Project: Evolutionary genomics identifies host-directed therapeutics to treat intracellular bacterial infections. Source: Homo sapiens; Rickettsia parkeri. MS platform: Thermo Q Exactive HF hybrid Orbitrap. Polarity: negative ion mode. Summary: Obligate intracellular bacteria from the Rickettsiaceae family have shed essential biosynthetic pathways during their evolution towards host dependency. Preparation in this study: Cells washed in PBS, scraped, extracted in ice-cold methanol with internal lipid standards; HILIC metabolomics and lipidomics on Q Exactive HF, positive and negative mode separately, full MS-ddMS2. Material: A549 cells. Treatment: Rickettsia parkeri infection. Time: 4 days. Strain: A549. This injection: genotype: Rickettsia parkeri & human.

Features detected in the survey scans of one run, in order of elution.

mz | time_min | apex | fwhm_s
211.0975 | 1.12 | 2.9e5 | 3
201.8020 | 1.12 | 2.9e5 | 7
183.1025 | 1.12 | 2.0e5 | 3
213.1132 | 1.12 | 1.8e5 | 4
297.1529 | 1.12 | 1.6e5 | 2
193.8155 | 1.12 | 1.5e5 | 10
426.9675 | 1.12 | 1.4e5 | 2
273.0167 | 1.12 | 1.3e5 | 8
257.1032 | 1.12 | 9.2e4 | 3
375.2419 | 1.13 | 1.0e6 | 2
297.2433 | 1.13 | 7.4e5 | 2
87.0087 | 1.13 | 3.4e5 | 60
194.9885 | 1.13 | 2.5e5 | 3
187.1338 | 1.13 | 2.3e5 | 3
239.1288 | 1.13 | 2.1e5 | 3
402.2607 | 1.13 | 2.1e5 | 2
116.9284 | 1.13 | 2.1e5 | 14
241.0105 | 1.13 | 2.1e5 | 12
305.1791 | 1.13 | 2.0e5 | 2
425.2580 | 1.13 | 1.9e5 | 2
308.9980 | 1.13 | 1.7e5 | 15
209.0041 | 1.13 | 1.7e5 | 12
289.8902 | 1.13 | 1.6e5 | 8
345.1473 | 1.13 | 1.5e5 | 3
407.2527 | 1.13 | 1.4e5 | 2
285.2435 | 1.13 | 1.4e5 | 3
313.2385 | 1.13 | 1.4e5 | 3
453.2583 | 1.13 | 1.3e5 | 2
243.1964 | 1.13 | 1.2e5 | 4
289.1058 | 1.13 | 9.5e4 | 1
127.0148 | 1.14 | 3.6e5 | 3
169.0869 | 1.14 | 2.0e5 | 8
213.0153 | 1.14 | 1.8e5 | 2
227.0925 | 1.14 | 1.3e5 | 3
119.9469 | 1.14 | 1.0e5 | 8
229.1444 | 1.15 | 2.9e5 | 3
92.9279 | 1.15 | 3.3e5 | 8
215.1652 | 1.15 | 2.0e5 | 3
117.0191 | 1.15 | 1.1e5 | 16
329.1866 | 1.15 | 9.2e4 | 2
351.2178 | 1.16 | 9.3e5 | 2
199.0975 | 1.16 | 5.4e5 | 3
387.1943 | 1.16 | 2.5e5 | 2
307.2045 | 1.16 | 1.6e5 | 3
269.2123 | 1.16 | 1.3e5 | 3
299.2227 | 1.16 | 1.0e5 | 3
221.0818 | 1.17 | 1.2e6 | 2
311.1864 | 1.17 | 5.1e5 | 2
182.0095 | 1.17 | 4.5e5 | 3
163.0399 | 1.17 | 2.6e5 | 3
273.1343 | 1.17 | 2.1e5 | 3
149.0243 | 1.17 | 1.5e5 | 3
257.2122 | 1.17 | 1.2e5 | 3
201.1495 | 1.17 | 1.8e5 | 3
255.0873 | 1.17 | 1.4e5 | 3
255.8222 | 1.18 | 9.6e5 | 11
257.8192 | 1.18 | 9.3e5 | 11
397.2265 | 1.18 | 8.1e5 | 2
80.9749 | 1.18 | 5.9e5 | 56
285.2072 | 1.18 | 4.3e5 | 2
259.8161 | 1.18 | 3.0e5 | 11
205.8396 | 1.18 | 3.0e5 | 11
207.8366 | 1.18 | 2.8e5 | 11
94.9950 | 1.18 | 2.6e5 | 15
197.0819 | 1.18 | 2.6e5 | 4
305.0634 | 1.18 | 2.5e5 | 2
371.2440 | 1.18 | 2.2e5 | 2
259.1187 | 1.18 | 1.6e5 | 3
136.0403 | 1.18 | 1.4e5 | 2
349.2024 | 1.18 | 1.4e5 | 2
108.0454 | 1.18 | 1.3e5 | 2
209.8337 | 1.18 | 1.1e5 | 8
479.2836 | 1.18 | 1.1e5 | 3
217.8655 | 1.18 | 1.1e5 | 10
211.1338 | 1.18 | 1.0e5 | 4
134.8651 | 1.19 | 6.3e5 | 8
136.8630 | 1.19 | 2.6e5 | 8
128.8779 | 1.19 | 2.3e5 | 9
215.8684 | 1.19 | 1.7e5 | 9
98.0247 | 1.19 | 1.1e5 | 3
173.0818 | 1.20 | 3.1e5 | 2
254.0306 | 1.20 | 1.5e5 | 2
271.1915 | 1.20 | 3.3e5 | 2
159.0073 | 1.20 | 1.6e5 | 2
126.0559 | 1.20 | 1.2e5 | 3
198.0230 | 1.20 | 9.1e4 | 2
170.8707 | 1.21 | 7.7e5 | 10
195.1389 | 1.21 | 5.8e5 | 2
167.0018 | 1.21 | 5.7e5 | 3
172.8677 | 1.21 | 4.7e5 | 10
126.8808 | 1.21 | 3.8e5 | 9
176.9979 | 1.21 | 3.1e5 | 3
157.0869 | 1.21 | 2.8e5 | 3
141.0556 | 1.21 | 2.1e5 | 3
162.9028 | 1.21 | 1.9e5 | 2
160.8040 | 1.21 | 1.7e5 | 4
143.0713 | 1.21 | 1.5e5 | 7
164.8998 | 1.21 | 1.4e5 | 3
191.8550 | 1.21 | 1.3e5 | 11
357.2283 | 1.21 | 9.2e4 | 2
365.0022 | 1.21 | 9.2e4 | 3
185.0818 | 1.22 | 7.4e5 | 5
121.0294 | 1.22 | 6.4e5 | 3
257.1758 | 1.22 | 5.8e5 | 2
343.2125 | 1.22 | 5.3e5 | 2
270.0256 | 1.22 | 4.5e5 | 3
166.8331 | 1.22 | 3.1e5 | 10
390.8704 | 1.22 | 3.1e5 | 17
257.1395 | 1.22 | 3.0e5 | 3
122.0246 | 1.22 | 1.9e5 | 3
155.0713 | 1.22 | 1.7e5 | 3
320.0608 | 1.22 | 1.2e5 | 2
149.9686 | 1.22 | 1.1e5 | 2
225.0169 | 1.22 | 8.6e5 | 2
270.2075 | 1.22 | 6.9e5 | 2
129.0556 | 1.22 | 5.7e5 | 3
441.2527 | 1.22 | 3.9e5 | 2
146.9874 | 1.22 | 2.6e5 | 2
253.1444 | 1.22 | 2.2e5 | 2
214.9882 | 1.22 | 1.3e5 | 2
162.9986 | 1.22 | 1.1e5 | 3
132.8678 | 1.23 | 8.6e5 | 8
127.0763 | 1.23 | 5.6e5 | 3
187.1338 | 1.23 | 3.6e5 | 3
163.8394 | 1.23 | 2.2e5 | 10
112.0403 | 1.23 | 1.7e5 | 2
231.1238 | 1.23 | 1.1e5 | 3
201.0768 | 1.23 | 1.1e5 | 3
193.0505 | 1.23 | 1.0e5 | 2
329.8095 | 1.23 | 9.3e4 | 11
165.0555 | 1.23 | 9.1e4 | 2
173.1181 | 1.24 | 1.3e6 | 3
185.0504 | 1.24 | 6.4e5 | 2
336.8587 | 1.24 | 2.3e5 | 9
329.1970 | 1.24 | 1.9e5 | 2
148.9646 | 1.24 | 1.6e5 | 3
85.0295 | 1.24 | 1.6e5 | 2
265.1419 | 1.24 | 1.3e5 | 2
139.0763 | 1.24 | 1.0e5 | 5
241.1075 | 1.24 | 9.2e4 | 7
158.8466 | 1.24 | 5.7e5 | 10
183.0661 | 1.24 | 3.8e5 | 3
273.1344 | 1.24 | 1.7e5 | 3
159.0662 | 1.24 | 1.6e5 | 3
269.1395 | 1.24 | 1.4e5 | 4
276.9918 | 1.24 | 1.4e5 | 11
407.1875 | 1.24 | 1.3e5 | 2
145.0869 | 1.25 | 1.1e6 | 2
187.8609 | 1.25 | 1.0e6 | 11
189.8580 | 1.25 | 6.3e5 | 11
187.0975 | 1.25 | 4.8e5 | 3
169.0505 | 1.25 | 3.4e5 | 2
235.9261 | 1.25 | 3.0e5 | 15
125.0607 | 1.25 | 2.8e5 | 2
385.2531 | 1.25 | 2.4e5 | 2
161.8424 | 1.25 | 2.2e5 | 10
141.8679 | 1.25 | 1.4e5 | 10
296.9389 | 1.25 | 1.3e5 | 3
160.8062 | 1.25 | 1.3e5 | 2
162.8790 | 1.25 | 1.1e5 | 5
160.8813 | 1.25 | 1.1e5 | 5
188.9979 | 1.25 | 9.9e4 | 6
159.1025 | 1.26 | 8.6e5 | 2
284.2230 | 1.26 | 5.4e5 | 2
224.8034 | 1.26 | 5.2e5 | 3
226.8012 | 1.26 | 3.3e5 | 3
115.9206 | 1.26 | 2.8e5 | 15
485.2790 | 1.26 | 1.7e5 | 2
383.1431 | 1.26 | 1.2e5 | 2
265.8509 | 1.26 | 1.0e5 | 8
315.1813 | 1.27 | 7.2e5 | 3
92.9957 | 1.27 | 2.9e5 | 3
393.1719 | 1.27 | 2.3e5 | 3
75.0087 | 1.27 | 1.9e5 | 15
471.1146 | 1.27 | 1.4e5 | 3
273.9672 | 1.27 | 1.3e5 | 2
287.7465 | 1.27 | 1.0e6 | 2
289.7436 | 1.27 | 8.5e5 | 2
318.7373 | 1.27 | 7.6e5 | 2
229.1444 | 1.27 | 6.7e5 | 3
279.7967 | 1.27 | 4.8e5 | 2
256.7718 | 1.27 | 4.0e5 | 2
291.7407 | 1.27 | 2.9e5 | 2
250.7823 | 1.27 | 2.7e5 | 2
347.7578 | 1.27 | 2.3e5 | 2
262.8063 | 1.27 | 2.1e5 | 2
151.0399 | 1.27 | 2.0e5 | 3
313.8385 | 1.27 | 1.9e5 | 2
115.0148 | 1.27 | 1.8e5 | 2
349.7546 | 1.27 | 1.7e5 | 2
163.0399 | 1.27 | 1.4e5 | 2
281.7936 | 1.27 | 1.4e5 | 2
183.1388 | 1.27 | 1.1e5 | 2
139.1127 | 1.27 | 1.1e5 | 2
355.0038 | 1.27 | 1.0e5 | 3
200.0927 | 1.27 | 9.5e4 | 2
253.1443 | 1.28 | 4.4e5 | 2
379.1559 | 1.28 | 3.0e5 | 2
339.8380 | 1.28 | 2.6e5 | 9
281.9511 | 1.28 | 2.2e5 | 2
